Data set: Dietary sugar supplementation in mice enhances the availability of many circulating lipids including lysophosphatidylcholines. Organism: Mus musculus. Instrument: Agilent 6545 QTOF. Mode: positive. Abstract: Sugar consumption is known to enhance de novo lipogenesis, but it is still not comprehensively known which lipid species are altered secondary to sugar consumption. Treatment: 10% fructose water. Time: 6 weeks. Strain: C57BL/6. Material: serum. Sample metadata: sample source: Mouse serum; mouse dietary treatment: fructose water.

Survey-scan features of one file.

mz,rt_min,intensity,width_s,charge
284.3,5.05,4.9e2,7,-
425.4,5.07,5.9e2,11,-
1166.7,5.07,3.4e2,5,-
239.1,5.07,6.2e2,15,-
286.3,5.07,4.8e2,9,-
458.3,5.09,1.4e3,8,1
528.4,5.09,4.5e2,10,-
429.3,5.09,3.5e2,8,-
864.5,5.10,2.4e3,9,1
424.4,5.10,2.2e3,16,1
580.4,5.10,1.6e3,9,1
363.3,5.10,6.0e2,16,-
283.3,5.11,9.2e2,20,-
746.6,5.12,3.6e2,7,-
414.3,5.15,5.0e2,9,-
313.3,5.16,5.4e2,8,-
484.4,5.19,4.1e2,17,-
546.4,5.19,3.9e2,6,-
652.2,5.20,4.1e2,5,-
820.5,5.21,2.3e3,11,1
426.4,5.21,2.2e3,9,1
476.3,5.21,5.6e2,7,-
412.9,5.21,4.5e2,14,-
380.3,5.21,9.9e2,17,-
312.3,5.21,9.9e2,9,-
688.5,5.21,3.5e2,3,-
702.5,5.22,7.6e2,25,-
195.1,5.22,6.0e2,16,-
748.8,5.23,9.5e2,11,-
313.3,5.23,4.2e2,4,-
814.8,5.23,3.9e2,6,-
482.3,5.23,3.6e2,6,-
528.4,5.23,3.5e2,2,-
644.5,5.25,6.1e2,11,-
322.2,5.25,5.4e2,12,-
595.4,5.26,6.0e2,11,-
321.2,5.27,1.9e3,10,-
902.8,5.27,3.7e2,19,-
776.5,5.28,1.8e3,13,1
299.3,5.31,4.7e2,10,-
594.4,5.31,1.2e3,13,-
703.5,5.31,4.0e2,13,-
263.2,5.32,3.5e2,7,-
748.8,5.33,8.9e2,3,-
572.4,5.34,1.0e3,8,1
601.5,5.34,3.8e2,7,-
504.3,5.36,4.0e2,7,-
658.5,5.37,1.3e3,25,-
748.8,5.37,8.6e2,4,-
600.5,5.37,8.3e2,11,-
246.2,5.37,3.8e2,6,-
544.3,5.38,1.8e3,8,1
184.1,5.38,1.1e3,8,-
614.5,5.39,1.9e3,25,-
732.4,5.39,1.5e3,11,-
720.3,5.39,9.2e2,7,-
733.5,5.41,7.6e2,10,-
294.3,5.41,4.2e2,3,-
293.3,5.42,1.2e3,9,-
283.3,5.45,1.3e3,20,-
748.8,5.46,8.3e2,3,-
557.4,5.46,3.5e2,7,-
615.5,5.48,7.5e2,20,1
659.5,5.48,5.5e2,27,-
688.4,5.49,1.1e3,9,1
556.4,5.49,9.8e2,11,-
1320.7,5.49,4.6e2,124,-
748.8,5.51,1.0e3,3,-
316.3,5.51,5.4e2,7,-
571.5,5.53,1.0e3,23,-
716.4,5.54,4.7e2,89,-
412.9,5.55,4.4e2,18,-
570.5,5.56,2.3e3,24,-
748.8,5.56,1.0e3,10,-
588.8,5.56,3.7e2,13,-
283.3,5.57,1.3e3,8,-
512.4,5.58,1.0e3,11,1
328.4,5.60,8.5e2,12,-
644.4,5.60,6.6e2,11,1
484.4,5.60,4.3e2,5,-
360.4,5.61,5.7e2,8,-
299.3,5.63,5.1e2,9,-
480.3,5.64,1.7e3,8,1
322.2,5.64,4.1e2,8,-
465.4,5.65,4.1e2,20,-
501.4,5.65,3.5e2,9,-
469.4,5.67,3.4e2,8,-
468.4,5.70,1.2e3,10,-
283.3,5.70,1.1e3,11,-
600.4,5.70,3.7e2,10,-
864.5,5.70,3.5e2,24,-
480.3,5.71,4.0e2,4,-
214.9,5.72,3.9e2,9,-
527.4,5.75,7.5e2,27,1
556.4,5.75,5.6e2,8,-
620.4,5.75,4.2e2,15,-
434.8,5.75,3.9e2,4,-
336.3,5.76,1.2e3,17,1
510.4,5.76,7.0e2,10,-
748.8,5.77,1.1e3,9,-
239.1,5.77,4.0e2,9,-
314.2,5.78,6.8e2,6,-
286.3,5.78,6.0e2,8,-
376.3,5.79,4.1e2,6,-
616.5,5.80,3.6e2,12,-
281.2,5.82,1.2e3,9,-
424.4,5.82,8.7e2,10,-
299.3,5.82,4.5e2,6,-
263.2,5.82,3.6e2,10,-
441.4,5.84,4.0e2,14,-
321.2,5.85,2.3e3,8,1
548.4,5.85,1.6e3,8,1
293.3,5.85,8.7e2,8,-
512.4,5.85,8.1e2,8,-
421.4,5.85,6.2e2,24,-
314.3,5.86,4.3e2,10,-
892.5,5.87,3.9e2,28,-
804.5,5.88,5.4e2,339,-
380.3,5.88,3.7e2,9,-
748.8,5.89,8.1e2,2,-
990.7,5.89,4.4e2,127,-
438.4,5.89,1.9e3,18,-
482.4,5.91,2.0e3,10,-
521.3,5.91,3.7e2,3,-
412.9,5.93,4.1e2,63,-
748.8,5.94,9.7e2,2,-
501.4,5.94,3.7e2,10,-
283.3,5.94,1.4e3,10,-
439.4,5.94,5.9e2,29,-
588.8,5.95,3.8e2,5,-
468.4,5.98,9.8e2,7,-
464.4,5.99,4.9e2,23,-
510.4,6.01,1.5e3,8,1
748.8,6.01,9.4e2,10,-
338.4,6.01,5.5e2,16,-
357.4,6.02,8.6e2,9,-
565.4,6.04,3.9e2,3,-
484.4,6.04,3.6e2,13,-
394.4,6.05,1.1e3,28,-
310.3,6.06,1.0e3,14,-
350.3,6.06,4.5e2,25,-
407.3,6.06,3.9e2,3,-
328.4,6.08,9.8e2,14,-
321.2,6.08,5.6e2,8,-
438.4,6.09,1.6e3,10,-
424.4,6.09,1.1e3,7,-
1298.7,6.09,3.8e2,7,-
281.3,6.10,3.8e2,7,-
380.3,6.17,7.1e2,8,-
333.3,6.17,6.8e2,20,-
908.6,6.17,4.5e2,16,-
748.8,6.18,1.0e3,7,-
363.3,6.19,5.7e2,6,-
377.3,6.20,8.5e2,27,-
390.9,6.20,3.7e2,12,-
283.3,6.21,1.4e3,32,-
455.5,6.23,7.3e2,7,-
376.3,6.23,2.2e3,8,-
441.4,6.23,1.9e3,9,-
702.5,6.23,5.1e2,14,-
398.4,6.24,6.1e2,8,-
298.3,6.25,3.6e2,5,-
220.2,6.26,1.4e3,8,-
442.4,6.26,6.3e2,7,-
770.8,6.27,1.1e3,196,-
1166.7,6.27,4.4e2,42,-
1298.7,6.27,3.6e2,17,-
658.5,6.28,8.2e2,13,-
616.5,6.28,3.8e2,55,-
214.9,6.29,5.1e2,12,-
319.3,6.30,7.4e2,12,-
543.3,6.30,3.9e2,8,-
508.4,6.31,6.5e2,7,-
792.8,6.33,7.4e2,116,-
358.4,6.33,4.9e2,10,-
440.4,6.33,4.4e2,11,-
659.5,6.33,3.6e2,10,-
748.8,6.34,9.3e2,22,-
281.3,6.36,3.8e2,11,-
506.2,6.38,6.8e2,8,-
536.4,6.39,3.8e2,4,-
489.2,6.40,1.1e3,7,1
511.2,6.40,7.9e2,6,-
310.3,6.41,3.5e2,5,-
430.4,6.42,8.3e2,7,-
321.2,6.42,5.5e2,6,-
892.5,6.42,5.0e2,80,-
760.5,6.43,5.2e2,116,-
275.3,6.43,5.3e2,5,-
533.3,6.43,3.7e2,5,-
820.5,6.44,4.4e2,18,-
614.5,6.46,1.2e3,14,1
570.5,6.47,1.2e3,15,-
636.4,6.47,4.5e2,10,-
257.3,6.48,4.4e2,8,-
396.4,6.51,6.2e2,10,-
453.4,6.52,2.0e3,12,-
374.3,6.53,1.7e3,11,1
335.3,6.53,1.3e3,10,-
528.4,6.54,4.1e2,13,-
454.4,6.56,6.6e2,11,-
237.1,6.56,5.8e2,4,-
908.6,6.56,3.6e2,13,-
571.5,6.57,5.3e2,15,-
528.9,6.58,5.0e2,8,-
486.3,6.58,4.9e2,7,-
237.1,6.58,3.9e2,2,-
283.3,6.59,1.4e3,9,-
382.4,6.59,4.2e2,5,-
526.4,6.62,1.3e3,8,-
283.3,6.65,1.5e3,3,-
952.6,6.67,3.5e2,5,-
214.9,6.69,4.2e2,11,-
434.8,6.69,3.5e2,7,-
440.4,6.70,4.7e2,9,-
1166.7,6.71,3.7e2,44,-
184.1,6.72,5.1e2,7,-
440.4,6.72,5.9e2,6,-
293.3,6.75,7.2e2,10,-
952.6,6.77,3.9e2,15,-
483.4,6.78,5.1e2,14,-
528.9,6.78,4.8e2,12,-
716.4,6.79,4.3e2,55,-
484.4,6.79,3.8e2,15,-
660.5,6.79,3.5e2,10,-
1144.7,6.80,6.0e2,76,-
462.8,6.81,4.6e2,81,-
321.2,6.82,7.5e2,7,-
482.4,6.83,1.6e3,14,-
434.8,6.83,3.8e2,8,-
214.9,6.84,4.6e2,5,-
369.1,6.84,3.7e2,7,-
864.5,6.85,3.9e2,85,-
748.8,6.86,9.8e2,26,-
234.2,6.87,4.2e2,6,-
411.2,6.87,2.2e3,8,1
498.3,6.87,1.2e3,9,1
512.3,6.88,8.8e2,7,-
525.4,6.92,3.5e2,3,-
264.9,6.93,3.8e2,20,-
776.5,6.93,3.5e2,6,-
239.1,6.95,5.1e2,12,-
315.2,6.95,4.8e2,6,-
438.4,6.96,1.4e3,15,-
672.4,6.97,4.6e2,52,-
412.9,6.98,3.8e2,18,-
195.1,7.00,3.5e2,4,-
820.5,7.00,3.5e2,31,-
484.4,7.02,4.0e2,7,-
528.9,7.03,3.5e2,5,-
650.4,7.05,1.6e3,12,-
411.2,7.06,1.0e3,7,-
482.3,7.06,9.5e2,7,-
394.4,7.06,6.4e2,13,-
257.3,7.06,3.6e2,14,-
498.3,7.07,7.2e2,6,1
651.4,7.07,7.1e2,15,-
814.8,7.08,5.4e2,77,-
512.3,7.08,5.0e2,7,-
195.1,7.10,3.6e2,5,-
610.8,7.12,4.9e2,30,-
214.9,7.13,3.5e2,4,-
748.8,7.18,8.7e2,11,-
412.9,7.19,4.3e2,18,-
439.4,7.20,6.6e2,7,-
722.3,7.20,4.3e2,8,-
352.3,7.21,9.0e2,10,-
952.6,7.21,3.7e2,3,-
616.5,7.22,4.0e2,12,-
528.4,7.22,3.5e2,8,-
546.4,7.24,8.5e2,7,-
440.4,7.24,3.6e2,8,-
151.1,7.25,3.8e2,5,-
184.1,7.25,3.6e2,8,-
292.3,7.26,7.7e2,6,-
1166.7,7.26,4.0e2,12,-
528.9,7.30,3.8e2,4,-
484.4,7.30,3.7e2,24,-
372.4,7.30,4.0e2,5,-
608.4,7.33,7.7e2,11,-
672.5,7.33,3.9e2,12,-
836.8,7.34,3.7e2,3,-
748.8,7.35,8.7e2,13,-
390.3,7.35,3.5e2,5,-
460.5,7.37,3.9e2,6,-
727.4,7.39,6.6e2,2,-
696.4,7.43,8.0e2,8,-
581.2,7.43,5.4e2,7,-
847.5,7.43,5.3e2,8,-
920.6,7.44,4.2e2,6,-
1290.6,7.45,1.2e3,5,1
711.4,7.45,8.9e2,7,-
972.5,7.45,5.0e2,3,-
892.5,7.45,4.7e2,42,-
1011.2,7.45,4.7e2,5,-
1360.7,7.45,1.9e3,5,1
697.3,7.45,9.2e2,9,1
989.2,7.45,3.9e2,5,-
1374.7,7.45,3.8e2,3,-
874.5,7.47,6.4e2,7,-
710.4,7.48,2.0e3,7,-
918.6,7.48,1.9e3,7,1
835.3,7.48,7.2e2,7,-
813.3,7.48,6.1e2,6,-
888.5,7.48,5.4e2,7,-
848.5,7.48,5.0e2,155,1
861.5,7.48,4.3e2,6,-
430.4,7.49,8.3e2,7,-
628.5,7.49,4.9e2,10,-
171.1,7.54,5.1e2,6,-
341.3,7.54,4.3e2,5,-
550.4,7.54,1.8e3,8,1
628.5,7.54,5.0e2,6,-
748.8,7.55,8.3e2,6,-
376.3,7.55,5.1e2,15,-
434.8,7.55,3.7e2,8,-
504.3,7.56,7.5e2,6,-
572.4,7.56,3.6e2,5,-
584.5,7.57,7.4e2,17,-
680.3,7.57,4.2e2,6,-
420.3,7.58,5.4e2,8,-
622.4,7.59,1.2e3,12,1
354.3,7.59,1.1e3,13,1
678.5,7.59,3.5e2,8,-
338.3,7.60,6.1e2,13,-
283.3,7.62,1.8e3,65,-
628.5,7.63,4.7e2,4,-
1320.7,7.63,3.6e2,9,-
748.8,7.64,7.9e2,7,-
820.5,7.64,4.1e2,7,-
430.4,7.67,1.8e3,6,1
1100.8,7.68,3.9e2,12,-
540.4,7.69,7.5e2,4,1
441.4,7.69,6.0e2,15,-
537.5,7.69,3.8e2,6,-
864.5,7.70,3.5e2,4,-
257.3,7.72,7.9e2,10,-
616.5,7.73,4.0e2,16,-
528.4,7.76,3.6e2,14,-
792.8,7.78,8.3e2,61,-
434.8,7.79,3.9e2,10,-
283.3,7.81,1.5e3,3,-
610.8,7.82,4.2e2,40,-
756.4,7.84,1.2e3,7,1
770.5,7.85,6.7e2,5,-
283.3,7.87,1.5e3,4,-
496.4,7.87,9.2e2,17,-
540.4,7.87,7.1e2,6,-
285.2,7.88,1.0e3,6,-
497.4,7.91,3.5e2,6,-
440.4,7.93,6.9e2,3,-
836.8,7.95,4.1e2,10,-
430.4,7.99,5.2e2,7,-
283.3,8.00,1.5e3,4,-
584.5,8.02,3.6e2,6,-
760.5,8.03,4.1e2,21,-
632.8,8.03,3.6e2,2,-
340.3,8.06,3.9e2,6,-
616.5,8.08,3.6e2,36,-
376.3,8.08,2.4e3,8,-
212.2,8.09,7.3e2,9,-
455.5,8.10,1.2e3,8,1
398.4,8.10,6.7e2,7,-
228.2,8.10,5.9e2,10,-
572.4,8.10,4.0e2,15,-
434.8,8.10,4.0e2,17,-
442.4,8.11,1.2e3,7,-
377.3,8.11,6.1e2,8,-
660.7,8.11,3.5e2,16,-
319.3,8.12,3.5e2,4,-
748.8,8.13,9.0e2,31,-
456.8,8.13,3.8e2,4,-
540.4,8.14,4.8e2,7,-
1012.7,8.15,3.5e2,27,-
452.4,8.18,8.2e2,17,-
778.0,8.18,4.9e2,3,-
1166.7,8.18,3.8e2,36,-
484.4,8.20,4.2e2,12,-
248.2,8.22,1.8e3,6,-
990.7,8.24,5.1e2,140,-
212.2,8.24,4.1e2,5,-
660.8,8.24,3.8e2,6,-
626.4,8.25,4.7e2,5,-
249.2,8.25,3.9e2,4,-
640.4,8.25,3.5e2,5,-
319.3,8.26,4.1e2,4,-
755.5,8.27,5.5e2,6,-
610.8,8.27,3.9e2,5,-
336.3,8.27,2.1e3,6,1
377.3,8.27,4.7e2,7,-
672.4,8.27,3.5e2,8,-
756.0,8.28,4.9e2,4,-
632.8,8.28,3.8e2,3,-
1166.7,8.30,3.6e2,17,-
496.4,8.31,5.7e2,8,-
298.3,8.31,4.3e2,11,-
716.4,8.31,4.1e2,65,-
734.0,8.32,5.4e2,7,-
264.9,8.32,5.2e2,68,-
528.4,8.32,3.7e2,5,-
